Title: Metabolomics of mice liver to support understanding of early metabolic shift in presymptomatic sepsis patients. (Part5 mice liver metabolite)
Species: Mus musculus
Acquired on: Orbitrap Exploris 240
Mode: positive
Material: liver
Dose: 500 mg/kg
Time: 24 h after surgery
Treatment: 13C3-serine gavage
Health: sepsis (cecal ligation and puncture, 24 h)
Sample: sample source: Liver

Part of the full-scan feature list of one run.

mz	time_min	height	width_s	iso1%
278.676	4.79	1.9e5	2	-
339.059	4.81	1.2e6	3	11
114.055	4.81	3.9e5	3	-
488.264	4.81	3.4e5	3	64
97.028	4.81	2.1e5	3	-
276.156	4.81	1.6e5	3	-
408.711	4.82	1.1e6	3	40
72.044	4.82	5.0e5	3	-
236.128	4.82	3.0e5	11	16
302.182	4.82	2.3e5	3	-
407.207	4.82	2.2e5	3	-
290.135	4.82	2.2e5	3	-
314.665	4.82	1.5e5	3	-
261.661	4.83	3.8e5	4	26
264.101	4.83	3.6e5	3	-
245.161	4.83	3.2e5	3	-
156.138	4.84	1.9e5	4	-
445.277	4.84	1.2e5	2	-
215.103	4.85	4.1e5	3	-
238.093	4.85	3.5e5	3	-
311.124	4.85	2.7e5	3	-
416.262	4.85	2.6e5	3	-
260.075	4.85	1.2e5	3	-
252.159	4.87	8.9e5	9	16
407.251	4.87	2.7e5	2	42
222.656	4.87	2.2e5	3	-
359.265	4.87	1.3e5	3	-
205.118	4.88	6.5e5	3	-
347.193	4.88	1.3e5	3	-
358.712	4.89	2.6e5	2	-
375.235	4.89	1.3e5	3	-
271.065	4.90	1.3e6	3	14
217.057	4.90	6.7e5	3	-
174.051	4.90	5.7e5	3	-
254.038	4.90	4.4e5	3	-
287.039	4.90	2.8e5	3	-
345.225	4.90	2.6e5	3	11
217.118	4.90	1.6e5	3	-
164.057	4.91	8.7e5	3	-
359.240	4.91	3.5e5	3	-
451.738	4.91	2.8e5	2	-
186.039	4.91	1.2e5	2	-
260.197	4.93	1.1e6	3	10
251.064	4.93	3.8e5	3	-
165.041	4.93	3.0e5	3	-
285.580	4.93	2.3e5	3	-
113.035	4.93	1.9e5	3	-
389.239	4.93	1.4e5	4	-
175.048	4.94	7.8e5	3	-
168.066	4.94	3.7e5	3	-
238.144	4.94	2.7e5	15	-
311.665	4.94	2.1e5	3	-
291.672	4.94	1.8e5	3	-
166.050	4.94	1.4e5	3	-
253.118	4.95	8.1e5	3	13
430.241	4.95	1.8e5	3	-
270.156	4.95	1.7e5	3	-
359.265	4.95	1.6e5	3	-
383.704	4.95	1.3e5	3	-
320.170	4.96	3.9e5	3	18
389.203	4.96	1.1e5	3	-
482.236	4.97	1.0e6	4	25
132.958	4.97	8.3e5	40	-
176.092	4.97	4.4e5	3	-
231.134	4.97	1.8e5	3	-
178.123	4.97	1.2e5	10	-
258.174	4.97	1.2e5	4	-
667.358	4.98	6.5e5	3	77
86.096	4.98	4.6e5	2	-
154.086	4.98	2.2e5	2	-
452.568	4.98	1.2e5	2	-
239.103	5.00	1.1e6	3	12
385.129	5.00	3.1e5	3	-
291.119	5.00	2.8e5	2	-
244.129	5.00	2.6e5	3	-
74.060	5.00	2.4e5	43	-
478.108	5.00	2.2e5	3	-
136.076	5.00	1.5e5	4	-
260.160	5.00	1.3e5	3	-
322.107	5.01	1.1e6	3	20
139.050	5.01	8.7e5	3	-
161.032	5.01	3.1e5	3	-
140.034	5.01	2.2e5	3	-
263.124	5.01	2.1e5	2	-
467.267	5.01	2.0e5	2	-
246.206	5.01	1.6e5	3	-
375.235	5.01	1.4e5	2	-
225.121	5.01	1.4e5	3	-
325.117	5.01	1.3e5	3	-
268.104	5.02	1.1e6	3	16
340.198	5.02	1.7e5	3	-
253.505	5.03	1.0e6	3	39
436.272	5.03	4.0e5	3	38
406.713	5.03	2.3e5	2	-
359.265	5.03	1.7e5	3	-
437.250	5.03	1.3e5	3	-
257.113	5.03	1.3e5	3	-
529.225	5.04	1.1e6	2	-
359.240	5.04	5.6e5	3	-
444.229	5.04	4.5e5	3	-
446.272	5.04	4.1e5	3	21
387.271	5.04	3.7e5	3	-
374.719	5.04	3.0e5	3	37
276.144	5.04	2.7e5	3	-
307.044	5.05	1.3e6	4	18
310.176	5.05	9.2e5	7	19
575.125	5.05	5.5e5	3	-
140.056	5.05	4.5e5	3	-
138.043	5.05	4.3e5	3	-
599.091	5.05	3.0e5	3	45
369.013	5.05	3.0e5	3	25
459.268	5.05	2.1e5	3	-
272.098	5.05	2.0e5	3	28
313.126	5.05	2.0e5	3	-
141.059	5.05	1.9e5	3	-
317.182	5.05	1.5e5	3	-
365.218	5.05	1.4e5	3	-
365.149	5.05	1.4e5	3	-
358.712	5.05	1.2e5	3	-
80.049	5.06	7.0e5	17	-
258.145	5.06	3.1e5	4	13
409.219	5.06	2.2e5	3	-
375.235	5.06	1.4e5	3	-
416.287	5.06	1.4e5	3	-
388.255	5.06	1.2e5	4	-
417.246	5.08	3.6e5	4	16
217.118	5.08	2.8e5	3	-
201.123	5.08	2.5e5	3	-
442.769	5.08	2.3e5	3	52
274.176	5.09	5.6e5	4	18
345.224	5.09	3.7e5	3	-
629.182	5.09	3.2e5	3	64
316.187	5.09	2.3e5	3	-
542.623	5.09	2.1e5	3	96
430.222	5.09	1.9e5	3	-
479.256	5.09	1.7e5	2	-
199.144	5.09	1.6e5	3	-
273.172	5.09	1.4e5	3	-
501.267	5.09	1.2e5	3	-
223.118	5.10	1.0e6	23	10
315.095	5.10	8.0e5	3	31
222.079	5.10	6.6e5	3	-
627.175	5.10	5.7e5	3	47
315.596	5.10	5.3e5	3	47
245.100	5.10	4.2e5	14	11
269.113	5.10	3.9e5	2	-
359.265	5.10	3.2e5	3	-
374.240	5.10	1.9e5	2	-
284.099	5.11	5.0e5	3	16
152.057	5.11	4.4e5	3	-
306.081	5.11	1.3e5	3	-
189.123	5.12	1.2e6	3	-
326.182	5.12	8.6e5	3	14
490.599	5.12	5.4e5	3	62
331.198	5.12	4.0e5	3	-
332.182	5.12	2.4e5	3	-
331.234	5.12	2.1e5	3	-
302.135	5.12	1.8e5	3	-
284.124	5.12	1.8e5	3	-
342.127	5.12	1.3e5	2	-
246.206	5.12	1.2e5	3	-
508.288	5.13	1.1e6	3	24
401.214	5.13	3.9e5	3	21
207.080	5.13	2.8e5	3	-
254.647	5.13	2.7e5	3	-
430.230	5.13	2.6e5	2	-
225.121	5.13	1.8e5	3	-
221.642	5.14	9.5e5	3	22
89.060	5.14	6.8e5	10	-
246.145	5.14	4.5e5	3	-
332.170	5.14	2.5e5	3	-
363.170	5.14	2.0e5	3	-
442.277	5.14	1.8e5	3	-
133.086	5.14	1.4e5	9	-
385.730	5.14	1.4e5	2	-
347.229	5.14	1.2e5	3	-
168.123	5.14	1.2e5	9	-
280.129	5.16	4.7e5	3	-
296.124	5.16	2.9e5	3	-
241.118	5.16	2.5e5	2	-
317.218	5.16	2.2e5	3	-
409.219	5.16	1.9e5	3	-
588.310	5.16	1.7e5	3	-
240.134	5.16	1.7e5	3	-
173.078	5.16	1.6e5	10	-
496.927	5.16	1.5e5	4	20
361.208	5.16	1.3e5	3	-
265.182	5.17	1.9e5	3	-
318.166	5.17	1.9e5	3	-
519.976	5.17	1.7e5	3	76
458.297	5.17	1.4e5	3	-
292.169	5.18	6.7e5	3	-
330.201	5.18	1.9e5	3	-
203.102	5.18	1.4e5	3	-
332.145	5.18	1.2e5	3	-
253.118	5.19	9.3e5	3	-
166.050	5.19	6.2e5	3	-
499.288	5.19	5.5e5	3	26
275.075	5.19	4.5e5	3	-
90.055	5.19	3.9e5	3	-
